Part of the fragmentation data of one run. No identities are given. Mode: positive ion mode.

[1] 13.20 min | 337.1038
• 115.9617 → 66
• 139.1104 → 90
• 141.9151 → 45
• 176.8841 → 78
• 182.1570 → 123
• 184.8850 → 53
• 190.9014 → 148
• 206.8992 → 49
• 277.2834 → 78
• 280.7984 → 53
• 303.2917 → 70
• 337.1029 → 999

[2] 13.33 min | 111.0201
• 77.9970 → 88
• 88.0034 → 395
• 88.9982 → 88
• 97.0088 → 999
• 98.0125 → 134
• 101.0115 → 83
• 105.9968 → 67
• 106.0146 → 402
• 107.0148 → 125
• 111.0201 → 65

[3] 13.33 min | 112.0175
• 79.0003 → 98
• 86.0614 → 42
• 88.0048 → 265
• 88.9956 → 68
• 94.0725 → 60
• 95.0120 → 136
• 97.0093 → 999
• 98.0071 → 219
• 99.0078 → 68
• 100.0128 → 58
• 106.0136 → 648
• 107.0105 → 223
• 108.0097 → 44
• 109.0185 → 96
• 110.0140 → 90

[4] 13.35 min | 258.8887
• 90.9757 → 999
• 91.9775 → 88
• 123.0595 → 97
• 124.8430 → 48
• 132.9686 → 145
• 171.0816 → 92
• 174.0715 → 88
• 176.0861 → 75
• 185.0619 → 66
• 189.0521 → 312
• 209.9165 → 75
• 229.0418 → 84
• 244.0788 → 84

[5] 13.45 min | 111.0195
• 74.9405 → 76
• 88.0043 → 105
• 94.0619 → 38
• 97.0086 → 999
• 97.0736 → 73
• 98.0065 → 293
• 101.0113 → 73
• 106.0143 → 385
• 107.0163 → 102
• 107.8729 → 45
• 108.8480 → 70
• 111.0190 → 89

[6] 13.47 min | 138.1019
• 98.0851 → 56
• 115.9633 → 44
• 120.0791 → 85
• 127.9949 → 68
• 138.0995 → 999

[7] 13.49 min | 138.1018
• 115.9480 → 80
• 122.0720 → 95
• 122.0843 → 113
• 138.1003 → 999

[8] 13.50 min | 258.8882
• 90.9750 → 999
• 91.9796 → 142
• 134.0737 → 124
• 135.0284 → 85
• 147.0767 → 99
• 164.0843 → 81
• 198.0234 → 152
• 218.0855 → 89
• 219.1198 → 103
• 229.0485 → 117
• 230.0481 → 46
• 231.1009 → 85
• 243.0646 → 96
• 257.1132 → 89
• 257.1444 → 78
• 257.3066 → 53

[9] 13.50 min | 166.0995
• 80.9442 → 135
• 83.0630 → 91
• 124.0857 → 615
• 125.0820 → 230
• 126.0774 → 55
• 134.9294 → 70
• 137.0898 → 128
• 148.0855 → 84
• 149.0781 → 44
• 166.0991 → 999

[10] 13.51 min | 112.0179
• 83.0616 → 124
• 88.0045 → 262
• 89.0005 → 381
• 90.0021 → 193
• 97.0089 → 999
• 97.9893 → 168
• 98.0078 → 302
• 100.0149 → 134
• 101.9479 → 104
• 106.0129 → 772
• 107.0126 → 153
• 109.0208 → 321
• 110.0117 → 69

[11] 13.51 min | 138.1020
• 77.9338 → 45
• 110.0715 → 63
• 116.9738 → 45
• 120.9630 → 43
• 138.1006 → 999

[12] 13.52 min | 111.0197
• 87.9879 → 71
• 88.0033 → 465
• 95.0754 → 60
• 96.9869 → 55
• 97.0093 → 999
• 97.9059 → 39
• 98.0063 → 121
• 98.0826 → 46
• 100.0116 → 57
• 101.0093 → 60
• 106.0147 → 140
• 107.0126 → 181
• 109.0162 → 137
• 111.0230 → 62

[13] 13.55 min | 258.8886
• 90.9748 → 999
• 91.9812 → 120
• 125.0756 → 78
• 173.1294 → 92
• 190.9030 → 131
• 203.0483 → 53
• 205.0543 → 74
• 227.0724 → 64
• 228.9015 → 78
• 229.0437 → 81
• 235.8761 → 60
• 243.0650 → 78
• 244.0330 → 81
• 257.0995 → 120
• 257.1631 → 71

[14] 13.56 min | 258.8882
• 90.9761 → 999
• 107.9693 → 79
• 108.9877 → 61
• 111.0635 → 69
• 168.0584 → 87
• 173.0821 → 66
• 177.0547 → 74
• 194.8868 → 33
• 205.0527 → 61
• 215.0904 → 54
• 218.1543 → 66
• 226.0584 → 59
• 235.9006 → 36
• 244.1187 → 69
• 257.1367 → 66
• 257.2704 → 184

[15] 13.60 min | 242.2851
• 90.9705 → 100
• 95.0175 → 141
• 106.9464 → 90
• 107.9660 → 201
• 155.0777 → 181
• 158.0635 → 80
• 158.0913 → 125
• 158.9635 → 141
• 159.0398 → 105
• 182.8935 → 100
• 199.2097 → 70
• 217.9744 → 161
• 225.9136 → 70
• 242.2883 → 999

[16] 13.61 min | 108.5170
• 98.9475 → 999

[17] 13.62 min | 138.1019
• 123.0789 → 43
• 138.1015 → 999

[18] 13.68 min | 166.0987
• 83.0594 → 96
• 107.0480 → 104
• 108.0396 → 83
• 109.0739 → 112
• 121.0768 → 121
• 123.0955 → 154
• 124.0854 → 246
• 125.0464 → 137
• 125.0796 → 108
• 126.0805 → 96
• 138.0787 → 83
• 147.0922 → 125
• 148.0428 → 108
• 148.0822 → 87
• 166.1024 → 999

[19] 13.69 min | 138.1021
• 82.0619 → 43
• 99.0524 → 28
• 109.0726 → 70
• 116.9717 → 102
• 121.0724 → 75
• 138.1006 → 999

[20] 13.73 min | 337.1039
• 130.0629 → 103
• 137.0681 → 125
• 162.9098 → 107
• 165.9244 → 116
• 201.0006 → 76
• 220.9027 → 89
• 221.0622 → 147
• 268.9900 → 134
• 335.2264 → 85
• 337.1001 → 999

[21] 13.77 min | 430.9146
• 80.9476 → 155
• 90.9759 → 484
• 158.9689 → 363
• 177.0846 → 74
• 184.8857 → 209
• 203.0679 → 87
• 216.9194 → 138
• 219.0021 → 81
• 226.9500 → 999
• 241.1369 → 57
• 251.0021 → 61
• 285.8079 → 77
• 314.8409 → 91
• 362.9251 → 101
• 390.9747 → 77
• 412.1772 → 57
• 428.3072 → 87
• 429.2725 → 108

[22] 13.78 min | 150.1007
• 80.9487 → 283
• 82.9438 → 106
• 108.9058 → 79
• 110.0705 → 98
• 123.0910 → 55
• 134.0704 → 98
• 150.1016 → 999

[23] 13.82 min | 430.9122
• 90.9761 → 597
• 135.0021 → 89
• 158.9626 → 303
• 174.0480 → 75
• 178.0572 → 85
• 184.8904 → 75
• 226.9509 → 999
• 252.8833 → 106
• 294.9352 → 133
• 298.8793 → 102
• 320.8654 → 75
• 366.9511 → 89
• 390.7777 → 85
• 427.9926 → 89
• 428.2357 → 92
• 428.7320 → 126
• 429.2843 → 170
• 429.3267 → 78

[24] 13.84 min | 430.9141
• 82.9461 → 127
• 90.9767 → 370
• 107.9676 → 80
• 118.9707 → 77
• 142.9468 → 83
• 158.9629 → 440
• 184.8898 → 93
• 197.0130 → 103
• 207.0501 → 77
• 226.9093 → 200
• 226.9505 → 999
• 249.9708 → 107
• 252.8724 → 140
• 261.9641 → 123
• 350.8557 → 127
• 362.9282 → 83
• 428.2449 → 100
• 429.2831 → 120

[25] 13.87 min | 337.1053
• 93.0688 → 97
• 107.9661 → 77
• 151.9862 → 63
• 165.8985 → 70
• 165.9230 → 63
• 167.9223 → 150
• 190.9018 → 66
• 205.0252 → 56
• 252.8759 → 80
• 266.9862 → 49
• 296.9749 → 63
• 335.2157 → 70
• 337.1073 → 999

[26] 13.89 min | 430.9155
• 90.9758 → 177
• 96.9196 → 63
• 141.9778 → 71
• 158.9610 → 223
• 184.8945 → 131
• 191.9283 → 60
• 209.1513 → 68
• 226.9507 → 999
• 229.9459 → 65
• 233.9131 → 71
• 266.0474 → 63
• 282.0725 → 71
• 294.9557 → 82
• 300.8788 → 65
• 322.9172 → 57
• 362.9356 → 84
• 428.3050 → 60
• 429.3050 → 79

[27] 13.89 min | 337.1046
• 140.9569 → 78
• 150.9345 → 106
• 169.0742 → 60
• 184.8879 → 71
• 190.9041 → 71
• 200.1436 → 53
• 202.1014 → 95
• 241.1475 → 64
• 266.9289 → 46
• 296.3291 → 106
• 337.1066 → 999

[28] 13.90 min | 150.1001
• 80.9325 → 315
• 80.9470 → 999
• 82.9464 → 465
• 90.9735 → 287
• 109.0724 → 274
• 110.0721 → 452
• 110.0869 → 507
• 124.0872 → 301
• 128.9633 → 424
• 133.0744 → 315
• 136.0997 → 383
• 138.9885 → 547

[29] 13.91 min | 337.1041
• 107.9631 → 66
• 170.1920 → 80
• 203.0758 → 62
• 208.0209 → 69
• 226.9512 → 108
• 261.8939 → 76
• 279.0050 → 73
• 296.9989 → 97
• 297.3376 → 80
• 335.1312 → 108
• 335.2374 → 76
• 337.1046 → 999

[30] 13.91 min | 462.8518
• 80.9435 → 75
• 90.9764 → 398
• 104.0062 → 49
• 107.9637 → 94
• 158.9617 → 351
• 159.9697 → 56
• 165.0882 → 56
• 174.9536 → 70
• 201.9534 → 47
• 215.1378 → 61
• 226.9484 → 999
• 227.9473 → 68
• 282.8210 → 68
• 285.8072 → 47
• 294.1050 → 61
• 294.9422 → 253
• 351.0399 → 51
• 415.2688 → 47

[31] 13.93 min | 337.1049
• 80.9488 → 58
• 97.1009 → 52
• 167.0569 → 74
• 167.9294 → 74
• 180.0809 → 58
• 184.8888 → 52
• 190.9763 → 49
• 269.0044 → 83
• 269.8719 → 135
• 270.9746 → 68
• 299.1279 → 37
• 335.1122 → 89
• 335.1462 → 101
• 335.2698 → 52
• 337.1059 → 999

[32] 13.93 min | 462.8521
• 82.9493 → 53
• 90.9755 → 318
• 122.9857 → 48
• 158.9637 → 489
• 206.8915 → 53
• 226.9527 → 999
• 248.9643 → 74
• 251.0071 → 48
• 254.9192 → 67
• 254.9891 → 48
• 293.9408 → 55
• 311.8345 → 63
• 315.1872 → 44
• 315.8206 → 48
• 354.2053 → 44
• 365.8773 → 53
• 394.9635 → 48
• 461.2748 → 48

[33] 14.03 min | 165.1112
• 115.9544 → 80
• 118.9657 → 66
• 119.9717 → 53
• 123.0888 → 193
• 124.0649 → 76
• 124.0884 → 309
• 125.0656 → 86
• 137.0939 → 83
• 146.0847 → 63
• 147.0618 → 40
• 147.0879 → 136
• 148.0889 → 110
• 149.0842 → 80
• 149.9701 → 80
• 150.1074 → 46
• 165.1120 → 999

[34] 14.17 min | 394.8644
• 90.9754 → 999
• 125.1157 → 113
• 132.9891 → 131
• 153.0993 → 94
• 158.9630 → 807
• 182.8930 → 117
• 184.8928 → 131
• 226.9483 → 994
• 243.9103 → 141
• 267.1237 → 150
• 323.0893 → 122
• 324.8587 → 108
• 326.9537 → 328
• 327.0410 → 122
• 333.1428 → 103
• 348.7792 → 80
• 374.9482 → 141
• 393.2175 → 455

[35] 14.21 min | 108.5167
• 98.0134 → 999

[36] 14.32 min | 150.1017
• 80.9454 → 462
• 82.9440 → 138
• 93.0393 → 124
• 133.0776 → 98
• 150.0997 → 999

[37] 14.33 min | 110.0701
• 83.0581 → 55
• 97.0077 → 153
• 106.0124 → 199
• 110.0707 → 999

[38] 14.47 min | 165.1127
• 83.0628 → 65
• 108.0828 → 54
• 109.1017 → 78
• 122.0714 → 70
• 124.0870 → 458
• 125.0706 → 81
• 147.0915 → 51
• 148.0821 → 148
• 149.0721 → 32
• 165.1099 → 999

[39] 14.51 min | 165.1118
• 83.0568 → 200
• 95.9504 → 145
• 124.0883 → 227
• 125.0684 → 126
• 125.0887 → 100
• 126.0858 → 104
• 135.0530 → 63
• 149.0828 → 163
• 165.1092 → 999

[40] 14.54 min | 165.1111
• 110.0653 → 33
• 117.0650 → 48
• 119.0593 → 68
• 119.9761 → 58
• 123.0866 → 55
• 123.1194 → 50
• 124.0773 → 166
• 125.0808 → 269
• 139.0557 → 35
• 147.0927 → 38
• 149.0828 → 113
• 149.1074 → 63
• 165.1108 → 999

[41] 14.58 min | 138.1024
• 121.0679 → 26
• 138.1031 → 999

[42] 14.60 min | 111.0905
• 82.0633 → 14
• 88.0055 → 87
• 97.0102 → 137
• 98.0023 → 25
• 106.0106 → 40
• 109.0300 → 40
• 109.0747 → 12
• 111.0910 → 999

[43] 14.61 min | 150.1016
• 95.0874 → 74
• 110.0829 → 66
• 110.0954 → 92
• 111.0664 → 60
• 132.0809 → 45
• 134.0686 → 71
• 136.1009 → 79
• 150.0978 → 999

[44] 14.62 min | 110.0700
• 88.0044 → 424
• 96.0107 → 35
• 96.1130 → 43
• 97.0095 → 661
• 98.0053 → 34
• 100.0106 → 121
• 106.0149 → 211
• 110.0696 → 999

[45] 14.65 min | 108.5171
• 78.0434 → 27
• 78.1042 → 27
• 78.9981 → 39
• 87.0026 → 216
• 87.0302 → 62
• 88.0033 → 52
• 88.9779 → 39
• 95.0296 → 52
• 96.0101 → 203
• 97.0046 → 36
• 98.0126 → 999
• 98.0380 → 54
• 98.9493 → 48
• 99.0145 → 57
• 100.0179 → 100
• 101.0123 → 55
• 106.0134 → 52

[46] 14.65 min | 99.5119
• 88.0035 → 261
• 88.9641 → 21
• 96.0094 → 27
• 97.0092 → 999
• 97.9900 → 27
• 98.0062 → 81

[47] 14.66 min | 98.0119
• 78.0026 → 173
• 78.9965 → 127
• 79.9971 → 65
• 86.0052 → 234
• 86.9981 → 146
• 88.0037 → 999
• 89.9496 → 85
• 92.9433 → 96
• 95.9502 → 73
• 96.0041 → 92
• 98.0115 → 334

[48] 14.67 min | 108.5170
• 74.9987 → 75
• 77.0011 → 67
• 77.0199 → 65
• 85.9448 → 87
• 87.0041 → 710
• 88.0026 → 71
• 88.0226 → 67
• 88.9986 → 62
• 89.0096 → 69
• 95.0309 → 60
• 95.9779 → 54
• 96.0087 → 889
• 97.0077 → 160
• 98.0134 → 999
• 99.9495 → 60
• 105.0010 → 50
• 105.0155 → 194
• 106.0145 → 90

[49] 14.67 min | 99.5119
• 76.9298 → 21
• 78.9972 → 64
• 87.0020 → 142
• 88.0023 → 293
• 88.0241 → 44
• 89.0016 → 30
• 91.0057 → 49
• 96.0080 → 57
• 97.0095 → 999
• 97.0919 → 28
• 98.0081 → 170

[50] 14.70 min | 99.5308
• 78.9969 → 132
• 83.9995 → 48
• 87.0035 → 748
• 88.0039 → 372
• 88.0223 → 342
• 88.0816 → 46
• 88.9997 → 112
• 90.9512 → 76
• 95.0074 → 62
• 96.0089 → 790
• 97.0090 → 999
• 97.0285 → 274
• 98.0080 → 273

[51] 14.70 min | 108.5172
• 77.9988 → 77
• 86.0058 → 80
• 86.0272 → 102
• 87.0047 → 999
• 95.0114 → 307
• 95.9419 → 20
• 96.0094 → 429
• 97.9401 → 29
• 98.0144 → 143
• 99.0131 → 85
• 99.9474 → 30
• 104.0355 → 29
• 105.0146 → 37
• 106.0089 → 41
• 106.9704 → 31

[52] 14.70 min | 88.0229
• 82.8873 → 297
• 85.5087 → 999
• 86.5096 → 783

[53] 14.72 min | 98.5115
• 74.9279 → 26
• 77.9964 → 79
• 78.9982 → 41
• 79.0182 → 49
• 84.9455 → 23
• 87.0037 → 803
• 88.0222 → 44
• 89.0016 → 38
• 91.8648 → 49
• 93.0076 → 29
• 95.0069 → 64
• 96.0089 → 999
• 97.0082 → 168

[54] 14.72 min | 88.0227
• 79.9378 → 225
• 86.0035 → 999

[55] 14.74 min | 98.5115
• 77.9978 → 29
• 82.9974 → 37
• 86.0072 → 34
• 87.0034 → 999
• 88.0030 → 33
• 90.9481 → 90
• 95.0087 → 32
• 95.9820 → 26
• 96.0093 → 924
• 97.0083 → 61

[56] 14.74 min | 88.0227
• 77.0005 → 119
• 77.9991 → 438
• 86.0075 → 999

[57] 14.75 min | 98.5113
• 77.9982 → 65
• 86.0068 → 35
• 87.0036 → 988
• 88.0216 → 26
• 90.9466 → 81
• 95.0112 → 56
• 96.0087 → 999

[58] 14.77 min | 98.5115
• 77.9994 → 100
• 82.9981 → 30
• 86.0019 → 45
• 87.0039 → 999
• 88.0059 → 24
• 90.9461 → 28
• 96.0087 → 952
• 97.0085 → 80

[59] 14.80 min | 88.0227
• 77.9975 → 999
• 79.0020 → 82
• 85.0097 → 103
• 85.1213 → 69
• 86.0068 → 883
• 86.0756 → 56

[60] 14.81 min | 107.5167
• 77.0000 → 86
• 80.0606 → 86
• 86.0056 → 790
• 87.0031 → 181
• 88.0204 → 86
• 95.0107 → 999
• 95.0324 → 86
• 96.0085 → 155
• 97.0086 → 155
• 99.0126 → 105

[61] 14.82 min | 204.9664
• 139.9884 → 184
• 147.0012 → 147
• 159.9690 → 115
• 160.0161 → 640
• 160.0932 → 124
• 163.9521 → 203
• 169.0297 → 115
• 172.0228 → 322
• 175.0396 → 290
• 178.0547 → 313
• 181.9494 → 129
• 182.0516 → 134
• 185.0595 → 249
• 186.9555 → 327
• 189.0532 → 138
• 192.0380 → 999
• 202.0627 → 120
• 204.9661 → 184

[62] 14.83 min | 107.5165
• 78.9970 → 107
• 85.9874 → 210
• 86.0044 → 999
• 87.0013 → 180
• 88.9306 → 122
• 92.0167 → 185
• 95.0097 → 404
• 95.0312 → 141
• 96.0065 → 141
• 97.0085 → 127
• 97.9436 → 97
• 98.0135 → 200
• 104.0164 → 122

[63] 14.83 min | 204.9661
• 113.9608 → 323
• 116.9769 → 189
• 130.8661 → 262
• 138.9841 → 177
• 141.9543 → 165
• 152.0571 → 158
• 159.0088 → 165
• 160.0138 → 639
• 167.0344 → 323
• 172.0285 → 408
• 181.0610 → 201
• 185.0597 → 207
• 190.0718 → 244
• 192.0383 → 999
• 192.9822 → 414
• 193.0581 → 158
• 201.0786 → 305
• 202.0611 → 207

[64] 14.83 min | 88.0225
• 77.0019 → 152
• 77.9991 → 999
• 82.9983 → 208
• 86.0065 → 967

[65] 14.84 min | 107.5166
• 86.0062 → 999
• 87.0052 → 205
• 90.9484 → 81
• 91.0451 → 111
• 95.0121 → 816
• 97.0079 → 107
• 98.0122 → 60
• 102.0138 → 51

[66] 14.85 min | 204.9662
• 95.0868 → 167
• 113.9585 → 190
• 159.0064 → 179
• 159.0418 → 145
• 159.9948 → 184
• 160.0161 → 441
• 168.0293 → 206
• 169.0237 → 206
• 172.0256 → 151
• 180.9553 → 167
• 185.0614 → 430
• 186.9540 → 201
• 192.0377 → 999
• 193.0556 → 162
• 194.9435 → 206
• 199.9608 → 234
• 202.9323 → 240
• 204.9701 → 301

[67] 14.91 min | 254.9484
• 131.9745 → 91
• 151.1508 → 105
• 158.9752 → 127
• 168.9256 → 203
• 168.9774 → 109
• 169.9322 → 196
• 195.9117 → 94
• 213.9213 → 999
• 220.9427 → 98
• 231.9218 → 102
• 234.7523 → 120
• 235.0401 → 127
• 235.9191 → 109
• 236.9397 → 200
• 249.9254 → 134
• 250.9131 → 102
• 250.9462 → 109
• 254.9522 → 501

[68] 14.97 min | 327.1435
• 165.0527 → 362
• 180.8927 → 420
• 185.0495 → 478
• 213.0540 → 926
• 227.8834 → 521
• 242.0537 → 376
• 248.9325 → 564
• 258.9112 → 347
• 263.9056 → 999
• 264.8705 → 680
• 271.0929 → 478
• 278.8912 → 391
• 280.8906 → 550
• 282.9077 → 376
• 297.1237 → 492
• 302.8825 → 463
• 302.9093 → 637
• 324.9178 → 391

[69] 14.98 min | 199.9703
• 89.9391 → 101
• 90.9478 → 301
• 114.9703 → 999
• 117.9345 → 153
• 124.9680 → 235
• 125.0014 → 122
• 128.9510 → 576
• 135.9112 → 93
• 135.9470 → 151
• 136.9376 → 98
• 146.9601 → 159
• 153.9573 → 408
• 158.0025 → 290
• 158.9619 → 895
• 174.9830 → 255
• 176.0150 → 185
• 176.9745 → 764
• 185.9058 → 107

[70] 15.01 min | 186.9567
• 97.9675 → 219
• 105.9326 → 117
• 114.9691 → 385
• 116.9453 → 156
• 117.9794 → 258
• 118.9417 → 419
• 119.9504 → 412
• 119.9786 → 117
• 125.9647 → 127
• 128.9513 → 517
• 135.9446 → 300
• 136.9525 → 173
• 145.9331 → 214
• 146.9632 → 112
• 153.9540 → 192
• 159.9706 → 132
• 163.9393 → 575
• 181.9487 → 999

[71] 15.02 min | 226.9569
• 91.0565 → 263
• 103.0502 → 289
• 114.9691 → 232
• 118.9454 → 372
• 129.0695 → 237
• 131.0481 → 237
• 147.0445 → 267
• 159.0387 → 241
• 163.9398 → 924
• 171.0473 → 254
• 175.0341 → 399
• 181.9515 → 762
• 184.9673 → 425
• 185.0628 → 197
• 186.9540 → 999
• 187.0387 → 460
• 204.9665 → 583
• 213.0561 → 237

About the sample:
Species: Citrus sinensis
Mass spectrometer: maXis 4G
Preparation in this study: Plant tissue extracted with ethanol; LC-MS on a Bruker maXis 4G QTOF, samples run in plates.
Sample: hlb disease rating: 5; health: Sick; strain: Hamlin; genotype: rootstock: Swingle; material: Budwood
Data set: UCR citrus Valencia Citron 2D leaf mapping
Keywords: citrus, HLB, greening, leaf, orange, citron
